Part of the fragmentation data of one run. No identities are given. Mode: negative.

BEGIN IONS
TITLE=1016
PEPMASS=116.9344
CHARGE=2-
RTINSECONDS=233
116.934 100
99.926 36
73.029 2
END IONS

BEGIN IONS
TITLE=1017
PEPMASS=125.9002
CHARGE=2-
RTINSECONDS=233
125.900 100
91.632 2
END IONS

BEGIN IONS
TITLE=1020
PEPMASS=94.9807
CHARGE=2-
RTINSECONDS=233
105.771 1
94.981 100
89.054 1
81.556 1
79.957 21
74.675 1
67.681 1
64.603 1
63.562 1
63.159 1
62.477 1
62.170 1
62.040 1
59.010 1
58.926 1
56.738 1
55.529 1
55.252 1
54.341 1
54.194 1
51.282 1
END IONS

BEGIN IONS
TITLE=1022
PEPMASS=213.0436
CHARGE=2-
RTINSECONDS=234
234.613 3
233.261 3
232.900 2
221.381 2
214.641 3
213.044 100
202.821 3
180.921 2
177.771 2
150.921 5
119.990 2
114.936 9
111.604 2
107.161 2
104.242 2
96.960 41
94.892 2
93.602 2
73.660 2
67.753 2
59.085 2
57.670 2
END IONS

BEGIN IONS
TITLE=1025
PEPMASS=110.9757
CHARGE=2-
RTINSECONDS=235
110.976 100
95.952 2
80.965 2
79.957 9
END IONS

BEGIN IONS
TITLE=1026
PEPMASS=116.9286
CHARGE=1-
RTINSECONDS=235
116.929 100
99.926 11
73.029 1
END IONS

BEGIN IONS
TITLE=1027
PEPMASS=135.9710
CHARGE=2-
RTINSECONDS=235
135.971 100
109.942 3
105.960 2
91.633 1
80.965 7
79.957 1
END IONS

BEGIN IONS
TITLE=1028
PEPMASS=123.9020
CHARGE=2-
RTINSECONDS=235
123.934 1
123.902 100
END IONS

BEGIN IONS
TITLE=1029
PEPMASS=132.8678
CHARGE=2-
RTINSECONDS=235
146.832 2
132.868 100
131.160 2
117.827 2
104.576 2
66.879 2
55.351 2
54.183 2
52.244 2
END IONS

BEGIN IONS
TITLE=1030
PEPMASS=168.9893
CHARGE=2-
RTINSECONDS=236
168.990 100
134.865 11
106.636 7
93.458 7
91.633 12
88.477 8
83.255 7
80.457 8
68.001 7
67.846 6
62.883 7
62.641 8
58.399 8
55.893 7
53.135 7
50.003 6
END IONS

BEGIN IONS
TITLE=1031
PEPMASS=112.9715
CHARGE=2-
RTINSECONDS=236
112.972 100
110.198 1
97.948 2
97.807 1
86.905 1
86.322 1
81.953 8
68.995 9
63.337 1
56.625 1
54.954 1
53.060 1
52.785 1
51.812 1
END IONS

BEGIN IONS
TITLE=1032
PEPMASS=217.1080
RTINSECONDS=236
217.108 100
199.852 4
198.329 3
193.043 3
182.803 3
173.714 3
173.034 3
171.217 4
159.067 3
149.880 3
139.153 3
137.024 12
135.904 3
135.355 3
131.035 45
130.981 3
122.964 3
END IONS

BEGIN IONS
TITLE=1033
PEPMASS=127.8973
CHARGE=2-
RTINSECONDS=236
139.042 2
127.897 100
116.419 2
105.638 2
93.224 2
91.156 2
87.561 2
79.142 2
74.093 2
65.503 1
58.546 1
53.456 1
END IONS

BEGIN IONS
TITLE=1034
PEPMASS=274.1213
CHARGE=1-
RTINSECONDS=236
224.227 100
91.858 85
56.905 80
55.032 83
53.061 74
END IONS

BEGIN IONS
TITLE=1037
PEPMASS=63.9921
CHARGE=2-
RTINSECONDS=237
63.992 100
END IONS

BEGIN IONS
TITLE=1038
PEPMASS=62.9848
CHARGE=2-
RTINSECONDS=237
62.992 31
62.985 100
END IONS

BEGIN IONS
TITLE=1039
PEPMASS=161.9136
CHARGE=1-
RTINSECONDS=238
161.914 38
131.167 1
115.921 100
110.966 1
63.953 1
61.988 6
53.019 1
END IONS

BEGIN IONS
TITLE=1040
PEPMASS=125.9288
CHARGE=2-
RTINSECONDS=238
125.929 31
125.900 100
END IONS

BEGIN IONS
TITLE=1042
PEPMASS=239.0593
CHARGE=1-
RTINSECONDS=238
223.029 100
91.022 8
END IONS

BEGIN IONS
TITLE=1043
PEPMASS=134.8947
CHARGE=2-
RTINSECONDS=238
151.487 3
138.006 4
134.895 100
123.583 3
106.208 3
91.633 4
84.492 3
82.489 3
79.699 3
79.349 3
69.434 2
67.449 3
67.341 2
63.112 2
54.778 2
53.165 2
52.456 3
END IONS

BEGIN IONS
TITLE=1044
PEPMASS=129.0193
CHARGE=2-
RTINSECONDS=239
129.019 8
121.699 5
113.549 6
112.877 5
110.232 5
100.172 6
95.798 5
87.226 5
85.958 5
85.029 100
79.106 5
74.273 5
69.970 5
69.782 4
66.448 5
61.800 5
59.801 4
55.193 5
53.902 4
END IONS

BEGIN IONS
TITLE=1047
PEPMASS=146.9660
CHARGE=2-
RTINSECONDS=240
146.966 3
61.988 100
END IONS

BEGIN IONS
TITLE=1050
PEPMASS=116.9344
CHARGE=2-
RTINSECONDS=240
116.934 100
99.926 32
END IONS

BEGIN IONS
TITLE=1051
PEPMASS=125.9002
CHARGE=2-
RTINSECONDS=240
125.929 31
125.900 100
END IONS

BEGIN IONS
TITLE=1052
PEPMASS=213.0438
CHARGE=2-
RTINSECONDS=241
213.044 100
181.017 2
152.477 2
150.921 14
133.509 2
124.362 2
118.201 2
114.936 2
110.377 2
110.007 2
103.124 2
102.469 2
96.960 40
91.635 3
91.632 5
87.284 1
69.886 1
66.089 1
65.491 1
58.923 1
56.561 1
END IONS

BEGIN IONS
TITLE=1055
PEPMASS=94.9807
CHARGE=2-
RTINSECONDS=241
109.695 1
104.505 1
98.556 1
94.981 100
79.957 23
60.323 1
59.680 1
50.151 1
END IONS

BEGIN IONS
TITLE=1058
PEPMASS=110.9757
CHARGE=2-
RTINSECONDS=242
110.976 100
95.952 2
80.965 1
79.957 9
END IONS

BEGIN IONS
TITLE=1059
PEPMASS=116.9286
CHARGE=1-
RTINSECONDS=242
116.929 100
99.926 11
73.029 1
END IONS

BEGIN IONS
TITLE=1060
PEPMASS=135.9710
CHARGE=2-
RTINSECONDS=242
135.971 100
109.942 5
105.961 2
80.965 6
END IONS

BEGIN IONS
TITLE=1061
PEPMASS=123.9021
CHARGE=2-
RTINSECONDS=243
123.902 100
91.634 1
END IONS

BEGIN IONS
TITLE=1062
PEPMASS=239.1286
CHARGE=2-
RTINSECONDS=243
241.039 1
223.029 100
195.139 45
182.059 1
167.144 5
154.064 16
111.082 1
101.061 2
91.022 8
52.097 2
END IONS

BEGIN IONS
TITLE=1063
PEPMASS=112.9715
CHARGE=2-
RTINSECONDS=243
117.214 1
117.199 1
112.972 100
109.043 1
97.948 1
91.633 2
91.363 1
82.961 1
81.961 2
81.953 8
75.430 1
74.278 1
68.995 9
65.615 1
52.496 1
END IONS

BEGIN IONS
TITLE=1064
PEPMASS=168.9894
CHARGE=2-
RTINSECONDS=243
185.304 2
183.218 2
168.989 34
158.532 2
134.866 3
129.781 2
125.097 100
119.101 2
118.493 2
117.945 2
114.493 2
113.075 2
110.864 2
109.200 2
80.106 2
68.136 2
65.167 2
60.894 2
60.580 2
57.897 2
54.565 2
50.498 2
END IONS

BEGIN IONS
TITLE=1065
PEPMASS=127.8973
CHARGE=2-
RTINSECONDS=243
149.621 2
149.455 2
146.682 2
141.785 2
127.897 100
123.615 2
120.016 2
115.020 2
111.925 2
83.484 2
76.328 2
63.638 2
61.434 2
60.786 2
56.388 2
53.487 2
50.445 2
END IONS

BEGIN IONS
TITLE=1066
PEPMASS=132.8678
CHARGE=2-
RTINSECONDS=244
132.868 100
91.633 3
85.914 2
84.637 2
82.430 2
81.414 2
78.510 2
66.343 2
63.960 2
53.088 2
END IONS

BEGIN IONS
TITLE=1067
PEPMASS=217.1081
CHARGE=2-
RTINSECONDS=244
217.108 48
210.340 3
168.248 3
159.066 15
155.930 3
154.679 4
145.894 4
141.056 5
137.024 39
135.663 3
131.035 100
120.525 4
119.548 4
90.324 3
87.045 6
85.670 3
85.066 5
72.857 3
70.644 3
67.236 4
64.669 3
63.298 3
END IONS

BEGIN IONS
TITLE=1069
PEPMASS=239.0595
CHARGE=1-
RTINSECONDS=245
223.029 88
195.139 100
182.058 4
179.108 1
167.144 14
154.064 35
111.082 3
109.066 3
101.061 5
91.022 9
END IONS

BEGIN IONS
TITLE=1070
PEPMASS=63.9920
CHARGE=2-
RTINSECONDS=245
63.992 100
END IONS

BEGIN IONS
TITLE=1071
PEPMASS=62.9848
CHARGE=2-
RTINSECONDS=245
62.992 31
62.985 100
END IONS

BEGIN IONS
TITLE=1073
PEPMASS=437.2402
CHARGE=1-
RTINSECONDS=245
61.988 100
END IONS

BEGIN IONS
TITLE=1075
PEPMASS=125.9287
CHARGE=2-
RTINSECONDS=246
125.929 32
125.900 100
END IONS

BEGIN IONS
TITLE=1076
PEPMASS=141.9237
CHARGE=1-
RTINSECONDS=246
141.924 33
137.825 3
116.003 2
115.118 2
109.934 76
99.926 100
END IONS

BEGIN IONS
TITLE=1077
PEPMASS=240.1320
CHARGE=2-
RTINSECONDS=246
264.221 3
241.654 3
224.028 80
223.028 4
196.143 100
182.592 4
180.267 3
178.995 4
168.148 4
167.561 3
161.697 3
155.067 26
154.064 13
142.080 3
140.806 4
104.273 3
101.061 4
91.022 4
84.547 3
83.267 3
79.658 3
58.379 3
END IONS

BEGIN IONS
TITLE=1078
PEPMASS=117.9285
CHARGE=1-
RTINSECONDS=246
117.929 100
100.926 11
95.956 2
75.920 1
END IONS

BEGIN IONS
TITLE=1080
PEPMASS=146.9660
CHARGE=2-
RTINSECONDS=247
146.966 3
61.988 100
END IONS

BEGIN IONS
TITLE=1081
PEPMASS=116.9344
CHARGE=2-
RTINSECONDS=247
116.934 100
99.926 25
END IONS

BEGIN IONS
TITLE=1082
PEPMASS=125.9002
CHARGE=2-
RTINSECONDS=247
125.929 35
125.900 100
END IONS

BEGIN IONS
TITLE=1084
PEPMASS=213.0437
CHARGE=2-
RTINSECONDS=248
226.534 2
213.044 100
182.231 2
169.945 2
160.218 2
150.921 15
124.040 2
123.902 2
114.936 7
101.496 2
96.960 52
89.038 1
86.252 1
68.862 1
64.767 1
61.833 1
58.775 1
57.666 1
55.699 1
53.900 1
53.177 1
52.536 1
END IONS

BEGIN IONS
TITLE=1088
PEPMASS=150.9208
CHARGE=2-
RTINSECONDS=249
150.921 89
120.923 93
108.035 8
107.221 7
106.342 8
85.501 7
85.074 7
80.731 8
67.107 7
61.988 100
52.961 6
51.820 6
END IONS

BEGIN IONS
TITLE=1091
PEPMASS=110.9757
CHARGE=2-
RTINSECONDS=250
110.976 100
95.952 2
80.965 2
79.957 9
END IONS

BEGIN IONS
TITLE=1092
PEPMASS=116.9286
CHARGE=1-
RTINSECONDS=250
116.929 100
99.926 12
73.029 1
END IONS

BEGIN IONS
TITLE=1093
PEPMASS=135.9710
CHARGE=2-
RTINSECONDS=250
135.971 100
109.942 3
105.960 2
80.965 7
END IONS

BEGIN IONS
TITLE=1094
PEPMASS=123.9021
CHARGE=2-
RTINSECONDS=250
123.902 100
91.633 1
END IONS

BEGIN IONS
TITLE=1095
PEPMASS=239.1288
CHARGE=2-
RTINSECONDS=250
255.882 3
241.558 3
223.028 100
216.412 3
195.139 91
180.535 3
179.109 3
170.717 3
167.144 6
161.545 3
154.064 36
134.417 3
121.672 2
111.486 3
104.876 2
97.794 2
91.022 4
80.011 2
79.039 2
74.254 3
66.034 2
54.103 3
END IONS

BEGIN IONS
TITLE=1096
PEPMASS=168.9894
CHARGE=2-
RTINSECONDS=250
173.515 7
168.990 100
162.627 7
155.540 7
142.677 5
125.097 24
105.634 7
96.960 7
81.285 6
78.773 5
73.218 5
71.154 5
69.662 6
68.209 6
61.154 6
54.983 6
END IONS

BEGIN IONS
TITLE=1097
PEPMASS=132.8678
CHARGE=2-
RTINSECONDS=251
132.868 100
125.171 2
115.287 2
114.956 2
102.944 2
102.896 2
94.134 2
94.031 2
91.127 2
80.019 1
73.084 2
65.178 2
65.115 2
60.358 2
55.320 2
52.710 1
END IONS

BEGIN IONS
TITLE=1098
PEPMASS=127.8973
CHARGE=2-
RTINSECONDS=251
127.897 100
111.584 2
108.899 2
107.784 2
93.360 2
91.634 3
89.907 2
86.777 2
83.565 2
75.925 2
75.896 2
69.596 2
65.763 2
END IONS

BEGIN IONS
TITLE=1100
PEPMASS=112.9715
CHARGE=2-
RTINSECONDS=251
124.181 1
112.972 100
110.004 1
98.480 1
97.956 1
97.948 3
94.602 1
86.828 1
82.310 1
81.961 1
81.953 11
79.631 1
78.446 1
71.697 1
68.995 15
68.597 1
65.690 1
63.979 1
55.285 1
54.035 1
50.830 1
50.253 1
END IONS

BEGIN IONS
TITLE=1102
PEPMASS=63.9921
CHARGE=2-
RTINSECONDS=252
63.992 100
END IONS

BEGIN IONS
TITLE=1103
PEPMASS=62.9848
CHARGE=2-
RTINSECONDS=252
62.992 33
62.985 100
END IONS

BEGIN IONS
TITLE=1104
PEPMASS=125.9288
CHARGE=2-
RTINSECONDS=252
125.929 33
125.900 100
END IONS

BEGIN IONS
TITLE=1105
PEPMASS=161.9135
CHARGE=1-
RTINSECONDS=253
161.914 37
115.921 100
61.988 8
END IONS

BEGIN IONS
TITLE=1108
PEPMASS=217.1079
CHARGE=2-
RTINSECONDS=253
226.997 3
217.108 55
178.012 3
159.066 7
156.224 3
154.882 3
137.025 39
131.035 100
115.307 3
108.394 3
103.976 3
98.378 3
93.035 4
91.737 4
87.045 6
80.985 3
66.355 3
63.689 3
62.628 3
56.765 2
54.773 2
50.725 3
END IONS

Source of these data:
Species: Mus musculus
Mass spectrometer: Thermo Exactive Plus Orbitrap
Preparation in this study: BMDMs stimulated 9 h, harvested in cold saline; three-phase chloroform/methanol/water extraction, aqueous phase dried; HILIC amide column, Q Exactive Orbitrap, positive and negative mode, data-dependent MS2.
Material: bone marrow-derived macrophages
Genotype: wild type
Time: 9 h
Method: HILIC, negative mode
Treatment: cystine starvation
Title: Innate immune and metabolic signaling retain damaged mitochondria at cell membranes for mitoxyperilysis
